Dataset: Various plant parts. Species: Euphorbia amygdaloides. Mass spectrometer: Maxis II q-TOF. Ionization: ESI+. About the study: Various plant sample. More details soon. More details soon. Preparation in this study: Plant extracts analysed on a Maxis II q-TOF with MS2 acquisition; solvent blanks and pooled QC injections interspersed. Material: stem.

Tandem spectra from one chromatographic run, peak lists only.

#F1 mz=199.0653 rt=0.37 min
strong (>30%): 199.0618 181.0511 153.0564 135.0447
medium (5-30%): 182.0552 154.0598 107.0481
weak (<5%): 181.0839 163.0629 163.0391 157.0522 153.0190 136.0519 125.0233 111.0436 108.0528 97.0630 79.0525

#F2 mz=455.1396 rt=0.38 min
strong (>30%): 453.2104
medium (5-30%): 453.1432 453.1139 436.1167 163.0675 147.0437 146.0800 145.1256 145.0867 144.1024 141.1034 133.0865 127.1128 125.0980 114.8919 112.8973 103.0625 89.0615

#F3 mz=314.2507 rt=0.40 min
strong (>30%): 174.1516 141.1042
medium (5-30%): 175.1541 147.0455 142.1071

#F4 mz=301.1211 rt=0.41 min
strong (>30%): 174.1510 160.1353 141.1049 103.0619
medium (5-30%): 283.1778 177.1136 175.1517 128.1204 89.0597 86.0344
weak (<5%): 284.1796 161.1385 133.0889 104.0684

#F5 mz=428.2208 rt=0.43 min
strong (>30%): 295.1046 261.1352 163.0619 145.0508 133.0503 115.0397
medium (5-30%): 279.1450 277.0927 259.0829 241.0730 223.0616 180.0884 150.0780 127.0394 99.0797 97.0283 85.0282 73.0289

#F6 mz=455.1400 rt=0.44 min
strong (>30%): 453.2097
medium (5-30%): 112.8959
weak (<5%): 133.0857 114.8920 89.0590

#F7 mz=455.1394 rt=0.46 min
strong (>30%): 455.1330 453.2107
weak (<5%): 133.0863 112.8957 89.0606

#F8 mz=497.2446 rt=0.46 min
strong (>30%): 497.2393
medium (5-30%): 495.2578 495.2245
weak (<5%): 495.1834 491.2630 187.1351 177.1157 141.1024 133.0874 117.0918 112.8985 89.0599

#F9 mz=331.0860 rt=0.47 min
strong (>30%): 331.0829 174.1521 147.0461
medium (5-30%): 175.1556 157.0995 148.0488 133.0510
weak (<5%): 295.1034 259.0880 163.0643 160.1120 149.0596 145.0511 119.0494 103.0617

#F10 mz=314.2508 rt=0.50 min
strong (>30%): 174.1504 141.1033
medium (5-30%): 175.1541 147.0454
weak (<5%): 142.1065

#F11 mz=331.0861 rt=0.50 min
strong (>30%): 174.1500 147.0452
medium (5-30%): 148.0476 133.0483 103.0624
weak (<5%): 175.1555 157.0975 149.0506 145.0477 119.0527

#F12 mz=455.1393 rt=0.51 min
strong (>30%): 453.2099
medium (5-30%): 212.1104 191.1345 177.1145 141.1067 133.0870 103.0654 89.0598
weak (<5%): 453.2836 337.2570 309.1160 187.1147 175.0972 175.0608 160.1306 145.1216 143.0903 131.0684

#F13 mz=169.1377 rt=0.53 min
strong (>30%): 169.1350 142.1236
medium (5-30%): 153.1029 152.0742 143.1281 126.0907 72.0799
weak (<5%): 127.0741 124.0778 124.0734 111.0808 109.0651 100.0739

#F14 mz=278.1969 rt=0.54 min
strong (>30%): 233.1342 117.0703 105.0700
medium (5-30%): 234.1367 218.1108 205.1024 191.0867 179.0862 155.0870 91.0538 84.0794
weak (<5%): 204.0942 193.1013 192.0915 178.0798 129.0698 118.0743 106.0737

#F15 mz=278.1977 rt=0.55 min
strong (>30%): 233.1349 117.0707
medium (5-30%): 234.1374 218.1104 205.1023 191.0879 179.0868 155.0870 105.0701 91.0542 84.0802
weak (<5%): 204.0943 193.1021 192.0910 178.0792 129.0703 118.0736

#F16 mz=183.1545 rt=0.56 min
strong (>30%): 183.1507 156.1401 72.0803
medium (5-30%): 157.1424
weak (<5%): 85.0643 73.0835

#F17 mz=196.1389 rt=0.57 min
strong (>30%): 196.1353 154.1237 137.0974
medium (5-30%): 170.1188 155.1259 136.1141 109.1007 109.0651
weak (<5%): 179.1115 155.0697 154.0832 138.0999 125.0991 125.0625

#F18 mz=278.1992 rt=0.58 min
strong (>30%): 278.1951
medium (5-30%): 233.1354 117.0706 105.0701 91.0544
weak (<5%): 234.1382 218.1117 205.1026 193.1024 192.0929 191.0875 179.0868 178.0788 155.0871 129.0712 118.0735 84.0802

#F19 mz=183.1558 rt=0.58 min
strong (>30%): 156.1405 72.0804
medium (5-30%): 157.1433
weak (<5%): 85.0647 73.0833

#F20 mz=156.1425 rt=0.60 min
strong (>30%): 72.0802
medium (5-30%): 140.1474
weak (<5%): 139.0883 111.0652 85.0643

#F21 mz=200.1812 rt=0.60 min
strong (>30%): 183.1514 156.1402
medium (5-30%): 184.1542 157.1430 72.0805
weak (<5%): 85.0640

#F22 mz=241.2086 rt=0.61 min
strong (>30%): 225.1599 207.0989 198.1531 163.0760 149.1645
medium (5-30%): 182.0958 172.1445 169.0987 165.1338 165.0876 155.0711 153.0553 138.0564 132.0982 115.0740 114.8971 103.0580 99.0791

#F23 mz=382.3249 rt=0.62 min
strong (>30%): 183.1515
medium (5-30%): 184.1540 156.1401
weak (<5%): 157.1429 72.0801

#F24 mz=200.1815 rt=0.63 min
strong (>30%): 183.1516 156.1403
medium (5-30%): 184.1545 157.1429 72.0803

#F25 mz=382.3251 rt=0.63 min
strong (>30%): 183.1515
medium (5-30%): 184.1540 156.1396
weak (<5%): 157.1428 72.0804

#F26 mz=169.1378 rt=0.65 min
strong (>30%): 169.1353 142.1243
medium (5-30%): 143.1253 85.0637 72.0806
weak (<5%): 153.1045 142.0408 126.0932

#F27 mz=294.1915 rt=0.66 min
strong (>30%): 233.1344
medium (5-30%): 276.1768 234.1368 191.0862 117.0705 105.0698 91.0542
weak (<5%): 218.1124 205.1015 179.0882 178.0821 155.0886 118.0751

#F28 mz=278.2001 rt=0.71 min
strong (>30%): 278.1961 233.1360
medium (5-30%): 234.1385 191.0879 117.0711 105.0706 91.0546
weak (<5%): 218.1113 205.1041 204.0953 193.1030 192.0925 179.0878 178.0799 155.0873 129.0708 118.0742 84.0802

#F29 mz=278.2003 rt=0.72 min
strong (>30%): 278.1964 233.1361
medium (5-30%): 234.1391 191.0883 117.0712 105.0708 91.0546
weak (<5%): 218.1115 205.1031 192.0924 179.0878 178.0805 155.0872 129.0713 84.0805

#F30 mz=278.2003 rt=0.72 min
strong (>30%): 278.1963 233.1362
medium (5-30%): 234.1382 191.0882 117.0712 105.0706 91.0548
weak (<5%): 218.1112 205.1037 192.0927 179.0873 178.0795 155.0879 129.0713 84.0806

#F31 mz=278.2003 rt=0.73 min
strong (>30%): 278.1964 233.1365
medium (5-30%): 234.1387 191.0884 117.0711 105.0705 91.0544
weak (<5%): 218.1120 205.1032 204.0961 192.0919 179.0876 178.0801 155.0877 129.0714 118.0741 84.0807

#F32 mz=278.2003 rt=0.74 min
strong (>30%): 278.1964 233.1364
medium (5-30%): 234.1386 191.0883 117.0711 105.0708 91.0546
weak (<5%): 218.1113 205.1035 193.1023 192.0928 179.0880 178.0799 155.0877 129.0710 118.0746 84.0811

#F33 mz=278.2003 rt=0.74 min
strong (>30%): 278.1962 233.1364
medium (5-30%): 234.1391 191.0881 117.0711 105.0706 91.0545
weak (<5%): 218.1113 205.1038 204.0956 192.0916 179.0873 178.0799 155.0879 129.0714 84.0804

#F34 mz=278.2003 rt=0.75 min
strong (>30%): 278.1964 233.1363
medium (5-30%): 234.1389 191.0880 117.0712 105.0708 91.0545
weak (<5%): 218.1115 205.1037 192.0929 179.0874 178.0797 155.0874 129.0712 118.0740 84.0811

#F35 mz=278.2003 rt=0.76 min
strong (>30%): 278.1963 233.1363
medium (5-30%): 234.1390 191.0885 117.0713 105.0708 91.0547
weak (<5%): 218.1112 205.1035 193.1034 192.0925 179.0874 178.0796 155.0879 129.0713 118.0741 84.0804

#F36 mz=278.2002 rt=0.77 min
strong (>30%): 278.1964 233.1363
medium (5-30%): 234.1388 191.0884 117.0712 105.0708 91.0548
weak (<5%): 218.1120 207.1191 205.1035 193.1032 192.0924 179.0882 178.0794 155.0874 129.0713 84.0811

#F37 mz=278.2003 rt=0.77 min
strong (>30%): 278.1965 233.1365
medium (5-30%): 234.1391 191.0884 117.0713 105.0705 91.0546
weak (<5%): 218.1120 205.1040 192.0932 179.0882 178.0807 155.0875 129.0709 84.0805

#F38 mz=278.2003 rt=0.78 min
strong (>30%): 278.1963 233.1363
medium (5-30%): 234.1384 191.0880 117.0711 105.0707 91.0548
weak (<5%): 218.1115 205.1038 192.0919 179.0877 178.0797 155.0876 129.0724 118.0739 84.0806

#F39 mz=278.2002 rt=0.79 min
strong (>30%): 278.1964 233.1362
medium (5-30%): 234.1387 191.0882 117.0713 105.0708 91.0547
weak (<5%): 218.1116 205.1037 193.1035 192.0927 179.0874 178.0802 155.0875 129.0713 118.0740 84.0806

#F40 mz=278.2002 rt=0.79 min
strong (>30%): 233.1361
medium (5-30%): 234.1387 205.1040 191.0881 155.0874 117.0712 105.0706 91.0547
weak (<5%): 218.1119 193.1029 192.0926 179.0873 178.0799 129.0719 84.0809

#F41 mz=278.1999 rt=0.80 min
strong (>30%): 233.1358
medium (5-30%): 234.1385 218.1116 205.1036 191.0877 179.0873 155.0875 117.0709 105.0704 91.0543
weak (<5%): 207.1189 193.1029 192.0926 178.0807 129.0710 84.0807

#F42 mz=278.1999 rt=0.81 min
strong (>30%): 233.1358
medium (5-30%): 234.1382 205.1036 191.0874 155.0869 117.0709 105.0704 91.0543
weak (<5%): 218.1111 192.0920 179.0876 178.0800 129.0706 84.0807

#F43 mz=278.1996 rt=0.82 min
strong (>30%): 233.1355
medium (5-30%): 234.1385 218.1106 205.1029 191.0883 179.0870 155.0872 117.0708 105.0705 91.0543
weak (<5%): 207.1190 193.1024 192.0917 178.0797 129.0704 118.0739 84.0805

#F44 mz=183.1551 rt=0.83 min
strong (>30%): 183.1512 156.1402 72.0803
medium (5-30%): 157.1432
weak (<5%): 85.0647

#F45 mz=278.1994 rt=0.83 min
strong (>30%): 233.1352
medium (5-30%): 234.1377 205.1023 191.0875 179.0876 155.0869 117.0705 105.0702 91.0543
weak (<5%): 218.1094 192.0919 178.0791 129.0707 84.0806

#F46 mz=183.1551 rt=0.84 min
strong (>30%): 183.1514 156.1404 72.0807
medium (5-30%): 157.1434
weak (<5%): 85.0647 73.0838

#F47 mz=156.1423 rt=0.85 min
strong (>30%): 72.0805
medium (5-30%): 156.1399 139.1141 112.0953 111.1355 111.0499 97.0612 85.0643
weak (<5%): 139.0883 114.0994 112.0469 109.1016

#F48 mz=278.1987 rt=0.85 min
strong (>30%): 233.1350
medium (5-30%): 234.1382 218.1110 205.1029 191.0876 179.0869 155.0870 117.0709 105.0704 91.0543
weak (<5%): 193.1025 192.0906 178.0798 129.0710 118.0736 84.0806

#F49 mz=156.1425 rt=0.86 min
strong (>30%): 72.0798
medium (5-30%): 139.0939
weak (<5%): 140.1453 140.1053 138.1054 129.9207 96.9242 96.0610 73.0827

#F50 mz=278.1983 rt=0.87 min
strong (>30%): 233.1346 117.0703 105.0699
medium (5-30%): 234.1369 218.1105 205.1031 191.0872 179.0867 155.0870 91.0545 84.0807
weak (<5%): 204.0943 193.1019 192.0925 178.0790 129.0707 118.0738 106.0732

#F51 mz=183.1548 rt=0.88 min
strong (>30%): 183.1510 156.1408 72.0803
medium (5-30%): 157.1436
weak (<5%): 85.0646 73.0848

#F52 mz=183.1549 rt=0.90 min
strong (>30%): 183.1510 156.1405 72.0804
medium (5-30%): 157.1433
weak (<5%): 85.0648 73.0841

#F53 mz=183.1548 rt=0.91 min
strong (>30%): 183.1510 156.1405 72.0803
medium (5-30%): 157.1440
weak (<5%): 85.0649 73.0854

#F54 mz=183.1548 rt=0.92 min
strong (>30%): 183.1512 156.1404 72.0803
medium (5-30%): 157.1433
weak (<5%): 85.0641

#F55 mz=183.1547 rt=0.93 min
strong (>30%): 156.1402 72.0806
medium (5-30%): 157.1431
weak (<5%): 85.0652 73.0843

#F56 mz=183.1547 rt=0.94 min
strong (>30%): 183.1509 156.1399 72.0803
medium (5-30%): 157.1428
weak (<5%): 85.0645

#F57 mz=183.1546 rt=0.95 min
strong (>30%): 183.1510 156.1401 72.0802
medium (5-30%): 157.1422
weak (<5%): 85.0640

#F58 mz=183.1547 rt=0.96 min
strong (>30%): 183.1510 156.1402 72.0803
medium (5-30%): 157.1427
weak (<5%): 85.0639

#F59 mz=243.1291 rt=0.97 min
strong (>30%): 113.0604
medium (5-30%): 226.2286 226.1851 225.1580 209.1549 198.1460 183.1483 156.1410
weak (<5%): 236.0520 225.1822 169.0877 167.1475 166.1672 151.0428 125.0947 121.0962 105.0697 72.9790

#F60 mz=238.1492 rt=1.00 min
strong (>30%): 178.1240
medium (5-30%): 179.1292
weak (<5%): 179.1042 136.1158 105.0318

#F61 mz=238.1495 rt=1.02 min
strong (>30%): 178.1248
medium (5-30%): 179.1290 136.1158
weak (<5%): 137.0975 134.1074 120.0865 105.0318

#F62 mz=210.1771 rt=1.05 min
strong (>30%): 138.1299
medium (5-30%): 193.1595 193.0104 184.1727 184.1299 168.9458 165.1387 149.1020 139.1335 125.0614 105.0310 105.0106 101.0818 100.0960 96.0806 91.0506 83.0731 82.0649

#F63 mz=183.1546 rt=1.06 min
strong (>30%): 183.1506 156.1400 72.0803
medium (5-30%): 157.1437
weak (<5%): 85.0640 73.0833

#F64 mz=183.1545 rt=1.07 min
strong (>30%): 183.1505 156.1402 72.0802
medium (5-30%): 157.1433
weak (<5%): 137.1340 85.0658 73.0843

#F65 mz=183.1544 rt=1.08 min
strong (>30%): 183.1512 156.1400 72.0805
medium (5-30%): 157.1435
weak (<5%): 85.0656 73.0838

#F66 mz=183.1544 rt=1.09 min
strong (>30%): 183.1509 156.1400 72.0806
medium (5-30%): 157.1423
weak (<5%): 137.1329 85.0656 73.0835

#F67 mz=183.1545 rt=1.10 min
strong (>30%): 183.1510 156.1402 72.0806
medium (5-30%): 157.1426
weak (<5%): 137.1337 85.0645 73.0837

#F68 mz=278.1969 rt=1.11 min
strong (>30%): 233.1343 117.0703
medium (5-30%): 234.1396 218.1093 205.1058 191.0879 179.0873 155.0860 105.0702 91.0536
weak (<5%): 207.1204 192.0914 178.0795 141.0735 129.0725 118.0754 117.0910 84.0821

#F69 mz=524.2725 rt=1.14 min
strong (>30%): 124.0401
medium (5-30%): 313.1811 295.1703 277.1629 125.0426
weak (<5%): 506.2455 436.2112 418.2032 296.1773

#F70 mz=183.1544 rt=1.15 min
strong (>30%): 183.1505 156.1400 72.0802
medium (5-30%): 157.1439
weak (<5%): 165.1279 137.1323 85.0640

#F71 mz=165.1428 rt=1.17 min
strong (>30%): 138.1279
medium (5-30%): 165.1403 139.1293 121.1067 96.0864 84.0778 83.0731
weak (<5%): 147.9849 137.0839 124.0917 123.8681 123.0487 122.1001 119.9808 111.1144 109.1014 109.0620 105.0309

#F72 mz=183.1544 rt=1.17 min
strong (>30%): 183.1505 156.1399 72.0802
medium (5-30%): 157.1432
weak (<5%): 137.1325 73.0846

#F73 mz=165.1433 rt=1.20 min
strong (>30%): 138.1298
medium (5-30%): 165.1403 139.1320 124.0865 121.1003 110.0913 107.0596 96.0800 84.0806 83.0720 82.0650
weak (<5%): 149.0241 126.0480 117.9362 101.0856 100.9378

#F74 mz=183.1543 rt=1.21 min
strong (>30%): 183.1505 156.1399 72.0794
medium (5-30%): 157.1416
weak (<5%): 137.1324 85.0647 73.0827
